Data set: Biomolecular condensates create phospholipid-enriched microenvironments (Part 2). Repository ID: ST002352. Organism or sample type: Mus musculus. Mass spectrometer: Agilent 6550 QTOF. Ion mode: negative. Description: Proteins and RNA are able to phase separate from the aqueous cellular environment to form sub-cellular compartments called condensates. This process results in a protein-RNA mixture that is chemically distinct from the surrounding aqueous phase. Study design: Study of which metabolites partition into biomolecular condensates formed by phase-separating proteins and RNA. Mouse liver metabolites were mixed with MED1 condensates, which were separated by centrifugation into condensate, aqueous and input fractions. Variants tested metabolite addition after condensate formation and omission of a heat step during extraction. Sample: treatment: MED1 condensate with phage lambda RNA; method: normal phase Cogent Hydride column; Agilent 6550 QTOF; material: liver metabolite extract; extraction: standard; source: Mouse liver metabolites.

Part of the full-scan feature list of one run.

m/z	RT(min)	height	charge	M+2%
512.269	1.75	5.9e5	1	-
163.019	1.75	3.7e5	-	-
80.965	1.75	3.3e5	-	-
166.018	1.75	2.6e5	-	-
136.007	1.75	1.8e5	-	-
110.976	1.75	1.6e5	-	-
152.002	1.75	1.6e5	-	-
196.028	1.75	1.0e5	-	-
261.029	1.75	8.6e4	-	-
571.165	1.75	6.6e4	-	-
497.167	1.77	1.2e6	1	12
305.099	1.77	8.2e5	1	3
248.081	1.77	4.9e5	2	-
483.151	1.77	2.4e5	1	13
220.988	1.77	1.9e5	-	-
290.099	1.77	1.4e5	-	-
238.979	1.77	1.3e5	-	-
530.279	1.77	1.2e5	-	-
241.072	1.77	1.2e5	2	-
511.183	1.77	1.0e5	1	-
535.123	1.77	8.2e4	-	-
469.135	1.77	5.7e4	-	-
262.069	1.78	5.2e5	1	-
188.982	1.78	3.2e5	-	-
806.374	1.78	1.9e5	1	15
170.991	1.78	1.7e5	-	-
270.985	1.78	8.2e4	-	-
252.997	1.78	8.1e4	-	-
202.998	1.78	5.3e4	-	-
226.997	1.80	7.9e6	1	33
173.009	1.80	4.1e5	1	-
142.999	1.80	3.9e5	1	-
403.066	1.80	3.7e5	1	6
208.986	1.80	2.1e5	1	36
129.019	1.80	1.8e5	1	-
417.074	1.80	1.8e5	-	-
99.009	1.80	1.7e5	-	-
111.009	1.80	1.5e5	1	-
138.985	1.80	1.5e5	-	-
155.866	1.80	1.4e5	1	19
789.257	1.80	9.5e4	1	18
243.008	1.80	7.5e4	1	-
145.013	1.80	7.0e4	-	-
374.050	1.80	6.3e4	-	-
455.109	1.80	6.0e4	-	-
59.013	1.81	6.3e5	1	-
153.869	1.81	2.1e5	-	-
255.233	1.81	1.6e5	1	-
283.264	1.81	1.1e5	1	-
230.993	1.86	5.4e4	-	-
165.019	1.88	9.2e4	-	-
242.030	1.88	5.1e4	-	-
57.034	1.90	5.9e4	-	-
191.020	1.92	2.2e5	1	-
302.037	1.93	1.0e5	1	-
130.956	1.95	1.9e5	-	-
132.954	1.95	7.4e4	-	-
210.932	1.98	1.7e5	-	-
147.030	1.98	5.2e4	-	-
208.935	2.00	3.9e5	-	-
181.051	2.01	8.2e4	-	-
248.974	2.05	2.8e6	-	-
194.990	2.06	5.6e4	-	-
162.983	2.08	8.0e4	-	-
249.977	2.15	6.7e4	-	-
130.993	2.16	5.0e4	-	-
213.014	2.16	4.7e4	-	-
144.993	2.23	1.1e5	-	-
279.040	2.25	1.3e6	1	30
243.063	2.29	4.2e5	1	3
381.007	2.29	1.1e5	1	19
487.131	2.29	4.8e4	-	-
112.986	2.33	3.9e5	-	-
242.177	2.33	6.6e4	-	-
189.041	2.33	5.4e4	-	-
118.992	2.35	5.7e4	-	-
157.037	2.36	3.3e5	1	-
68.996	2.38	8.2e4	-	-
158.940	2.39	7.6e4	-	-
298.060	2.43	9.1e4	-	-
217.981	2.44	5.6e4	-	-
342.001	2.46	9.7e4	-	-
343.996	2.49	1.4e6	1	-
103.040	2.49	2.3e5	-	-
136.008	2.49	1.1e5	-	-
155.002	2.56	9.5e4	-	-
151.027	2.58	4.7e5	1	-
315.042	2.59	1.0e6	1	-
340.001	2.59	9.0e4	-	-
293.176	2.64	7.0e4	-	-
273.073	2.64	5.9e4	-	-
248.582	2.66	7.8e4	-	-
272.995	2.66	4.8e4	-	-
232.926	2.68	2.6e6	-	-
292.892	2.68	8.7e5	-	-
59.013	2.68	5.9e5	1	-
310.903	2.68	4.8e5	-	-
292.946	2.68	3.8e5	1	14
233.925	2.68	3.7e5	-	-
234.923	2.68	2.9e5	-	-
